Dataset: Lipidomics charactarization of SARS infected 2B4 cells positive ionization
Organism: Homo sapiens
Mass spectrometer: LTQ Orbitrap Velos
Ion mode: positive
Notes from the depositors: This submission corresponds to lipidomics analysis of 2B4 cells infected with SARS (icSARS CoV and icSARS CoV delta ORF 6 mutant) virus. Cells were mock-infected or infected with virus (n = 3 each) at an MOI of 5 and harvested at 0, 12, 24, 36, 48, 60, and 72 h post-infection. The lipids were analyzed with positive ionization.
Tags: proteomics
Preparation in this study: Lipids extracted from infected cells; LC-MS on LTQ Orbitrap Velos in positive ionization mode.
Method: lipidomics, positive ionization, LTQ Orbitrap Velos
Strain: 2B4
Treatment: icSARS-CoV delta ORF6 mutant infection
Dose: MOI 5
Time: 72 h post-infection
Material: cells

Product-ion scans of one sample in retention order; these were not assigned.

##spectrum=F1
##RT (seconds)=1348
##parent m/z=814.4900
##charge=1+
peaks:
peak 184.0208 / 46
peak 207.9194 / 15
peak 265.1019 / 12
peak 289.1026 / 40
peak 475.2916 / 18
peak 493.3088 / 36
peak 505.2110 / 19
peak 547.3498 / 13
peak 549.3123 / 671
peak 550.2889 / 11
peak 573.3227 / 100
peak 603.5646 / 10
peak 607.5323 / 15
peak 625.3400 / 18
peak 627.5179 / 36
peak 628.6389 / 73
peak 629.5474 / 1000
peak 630.3829 / 14
peak 673.5057 / 25
peak 681.3884 / 20
peak 699.3870 / 50
peak 705.3926 / 19
peak 715.5798 / 14
peak 716.5435 / 13
peak 727.6092 / 12
peak 741.2847 / 18
peak 753.5689 / 16
peak 754.5927 / 75
peak 761.3591 / 16
peak 778.6356 / 24
peak 779.5212 / 11
peak 795.8194 / 26
peak 796.7200 / 190
peak 797.4890 / 821
peak 798.1496 / 30

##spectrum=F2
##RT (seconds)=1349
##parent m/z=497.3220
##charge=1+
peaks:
peak 184.0266 / 48
peak 185.0541 / 16
peak 233.1159 / 11
peak 270.2625 / 29
peak 271.1911 / 14
peak 288.3162 / 17
peak 289.3093 / 14
peak 291.0724 / 10
peak 299.2309 / 10
peak 311.2277 / 15
peak 341.2696 / 14
peak 342.2778 / 56
peak 367.2332 / 71
peak 381.1716 / 96
peak 385.2318 / 30
peak 395.2433 / 30
peak 397.2965 / 24
peak 409.3569 / 11
peak 413.2867 / 10
peak 415.2906 / 13
peak 423.2796 / 24
peak 427.2631 / 13
peak 437.3008 / 25
peak 441.2117 / 1000
peak 442.2104 / 83
peak 451.2625 / 132
peak 452.4009 / 10
peak 453.4084 / 34
peak 459.2542 / 49
peak 461.1745 / 124
peak 462.2645 / 17
peak 467.3327 / 22
peak 469.3621 / 18
peak 478.5468 / 77
peak 479.3273 / 648
peak 480.3374 / 163

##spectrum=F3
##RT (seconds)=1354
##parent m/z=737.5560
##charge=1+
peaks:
peak 184.1055 / 141
peak 263.2511 / 177
peak 397.1707 / 131
peak 449.1534 / 58
peak 453.1389 / 145
peak 471.2474 / 231
peak 481.2528 / 53
peak 495.4550 / 363
peak 501.2453 / 57
peak 519.3610 / 62
peak 552.5911 / 180
peak 570.2484 / 241
peak 571.0442 / 56
peak 583.4029 / 65
peak 627.2764 / 594
peak 637.2852 / 52
peak 639.4356 / 323
peak 650.4707 / 54
peak 658.5092 / 72
peak 663.3888 / 54
peak 674.4336 / 77
peak 677.5491 / 257
peak 678.4138 / 70
peak 681.6039 / 74
peak 691.3958 / 74
peak 697.3435 / 53
peak 701.4673 / 166
peak 702.5026 / 82
peak 703.4872 / 83
peak 706.3563 / 58
peak 707.3806 / 226
peak 719.4632 / 1000
peak 720.4689 / 587
peak 721.6738 / 96
peak 727.8978 / 59
peak 729.5547 / 67

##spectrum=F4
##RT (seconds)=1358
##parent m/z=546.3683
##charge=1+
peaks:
peak 177.0188 / 60
peak 184.0867 / 11
peak 249.0357 / 118
peak 278.0630 / 14
peak 313.2648 / 11
peak 335.3045 / 11
peak 403.1924 / 34
peak 405.3295 / 11
peak 459.3121 / 20
peak 486.4345 / 16
peak 487.2918 / 28
peak 489.4185 / 14
peak 490.2475 / 27
peak 510.4885 / 17
peak 511.4139 / 42
peak 518.3925 / 18
peak 527.4447 / 12
peak 528.4010 / 168
peak 529.3483 / 1000
peak 530.0618 / 40

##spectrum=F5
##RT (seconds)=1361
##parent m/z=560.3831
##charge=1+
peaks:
peak 147.0969 / 19
peak 165.1285 / 29
peak 191.0971 / 18
peak 209.0504 / 37
peak 235.0624 / 85
peak 243.1763 / 25
peak 253.1682 / 41
peak 255.1456 / 17
peak 279.0799 / 21
peak 288.3276 / 17
peak 291.2000 / 102
peak 316.3177 / 20
peak 329.2588 / 24
peak 335.2001 / 70
peak 343.2057 / 68
peak 397.3402 / 23
peak 403.2835 / 16
peak 413.2804 / 20
peak 417.1779 / 401
peak 419.2991 / 75
peak 441.3160 / 18
peak 445.2910 / 48
peak 446.4221 / 22
peak 459.3249 / 18
peak 487.2830 / 21
peak 489.4753 / 36
peak 490.3456 / 65
peak 500.3041 / 24
peak 501.1971 / 28
peak 504.3339 / 46
peak 514.5374 / 20
peak 516.4114 / 22
peak 524.2969 / 31
peak 525.2931 / 43
peak 542.3573 / 270
peak 543.3693 / 1000

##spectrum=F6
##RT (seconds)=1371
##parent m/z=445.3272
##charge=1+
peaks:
peak 221.0804 / 21
peak 270.2239 / 12
peak 288.2480 / 44
peak 289.2191 / 16
peak 333.0853 / 21
peak 345.1991 / 1000
peak 346.2268 / 33
peak 389.2096 / 240
peak 409.2768 / 12
peak 415.2896 / 117
peak 427.2863 / 240
peak 428.9708 / 125

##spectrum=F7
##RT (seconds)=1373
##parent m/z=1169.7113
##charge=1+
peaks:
peak 302.2907 / 30
peak 303.3249 / 15
peak 421.3717 / 16
peak 454.2266 / 21
peak 518.5795 / 46
peak 536.5372 / 197
peak 554.5972 / 66
peak 586.5462 / 15
peak 604.4196 / 17
peak 616.4670 / 19
peak 698.5681 / 393
peak 700.8208 / 20
peak 716.6017 / 65
peak 794.5825 / 20
peak 807.6694 / 16
peak 838.9633 / 16
peak 860.7450 / 210
peak 878.5607 / 52
peak 880.4119 / 34
peak 886.7236 / 17
peak 916.9402 / 20
peak 919.5740 / 19
peak 1021.3056 / 23
peak 1026.2096 / 16
peak 1050.7847 / 19
peak 1080.7473 / 28
peak 1082.7740 / 67
peak 1087.3973 / 15
peak 1113.8223 / 28
peak 1114.7184 / 19
peak 1125.6626 / 15
peak 1133.7991 / 25
peak 1138.5504 / 17
peak 1144.4662 / 26
peak 1151.6995 / 1000
peak 1152.4379 / 104

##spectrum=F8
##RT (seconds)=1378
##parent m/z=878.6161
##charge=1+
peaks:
peak 184.0946 / 11
peak 283.0168 / 91
peak 284.2379 / 12
peak 287.0278 / 16
peak 518.5800 / 24
peak 536.4846 / 241
peak 554.5826 / 53
peak 594.2405 / 21
peak 597.6497 / 24
peak 618.5404 / 32
peak 619.4660 / 358
peak 620.2960 / 11
peak 637.4943 / 10
peak 640.5361 / 19
peak 693.5443 / 29
peak 716.6686 / 11
peak 737.5272 / 13
peak 777.6110 / 12
peak 791.4540 / 39
peak 792.6320 / 10
peak 793.4918 / 14
peak 799.2308 / 11
peak 818.6677 / 11
peak 819.6177 / 12
peak 822.4695 / 14
peak 835.0895 / 11
peak 842.8607 / 15
peak 843.8243 / 11
peak 860.5946 / 1000
peak 861.5671 / 92

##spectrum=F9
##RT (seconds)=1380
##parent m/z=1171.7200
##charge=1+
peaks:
peak 302.3290 / 303
peak 367.2256 / 63
peak 434.3146 / 79
peak 537.6075 / 185
peak 538.6373 / 212
peak 594.6144 / 54
peak 605.4127 / 58
peak 698.6939 / 139
peak 699.6170 / 55
peak 700.5199 / 225
peak 701.1693 / 119
peak 718.6713 / 156
peak 762.4861 / 88
peak 769.6021 / 55
peak 809.6792 / 93
peak 815.8058 / 57
peak 827.4207 / 79
peak 843.3559 / 96
peak 850.3751 / 55
peak 861.7120 / 136
peak 870.4536 / 98
peak 879.7879 / 138
peak 880.5510 / 146
peak 985.3071 / 113
peak 989.8370 / 73
peak 991.6645 / 104
peak 1030.7163 / 60
peak 1081.5171 / 74
peak 1086.7877 / 72
peak 1125.6337 / 67
peak 1135.7300 / 80
peak 1136.9243 / 166
peak 1137.8578 / 148
peak 1141.5490 / 60
peak 1153.7467 / 1000
peak 1154.8279 / 126

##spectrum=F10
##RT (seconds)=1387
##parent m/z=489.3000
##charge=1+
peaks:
peak 229.1743 / 11
peak 325.1488 / 11
peak 339.2840 / 10
peak 377.1260 / 20
peak 383.2059 / 17
peak 389.2822 / 18
peak 400.9556 / 252
peak 402.0396 / 47
peak 405.3349 / 15
peak 415.2158 / 95
peak 416.2509 / 15
peak 419.2327 / 39
peak 429.2848 / 25
peak 431.4561 / 19
peak 433.2287 / 510
peak 443.2615 / 37
peak 445.3808 / 16
peak 446.2099 / 36
peak 447.4240 / 18
peak 451.2857 / 883
peak 453.2702 / 1000
peak 454.0338 / 52
peak 457.3797 / 17
peak 461.3711 / 20
peak 471.2589 / 212
peak 472.3076 / 86
peak 473.3163 / 11
peak 480.0805 / 21
peak 480.9756 / 14

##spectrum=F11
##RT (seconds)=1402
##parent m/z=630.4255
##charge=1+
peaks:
peak 155.0256 / 57
peak 172.0589 / 312
peak 289.2490 / 11
peak 341.2748 / 67
peak 342.2576 / 52
peak 343.2760 / 22
peak 345.2314 / 41
peak 346.2192 / 14
peak 347.1259 / 99
peak 403.1924 / 474
peak 459.2716 / 1000
peak 460.4161 / 11
peak 557.3034 / 43
peak 574.3648 / 93
peak 594.8234 / 20
peak 595.4959 / 21
peak 611.5499 / 18
peak 612.4195 / 75
peak 613.3809 / 398
peak 614.0607 / 13

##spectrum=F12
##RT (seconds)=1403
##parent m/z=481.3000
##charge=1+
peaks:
peak 226.2596 / 14
peak 233.1506 / 12
peak 339.2016 / 11
peak 340.2543 / 53
peak 351.1647 / 11
peak 369.1948 / 58
peak 379.2645 / 16
peak 381.2063 / 1000
peak 382.3174 / 14
peak 383.3073 / 20
peak 407.3178 / 34
peak 411.3660 / 11
peak 421.2787 / 23
peak 425.2459 / 419
peak 435.3911 / 27
peak 445.3000 / 201
peak 451.2860 / 137
peak 453.2770 / 16
peak 462.4571 / 39
peak 463.3047 / 271
peak 464.2499 / 34
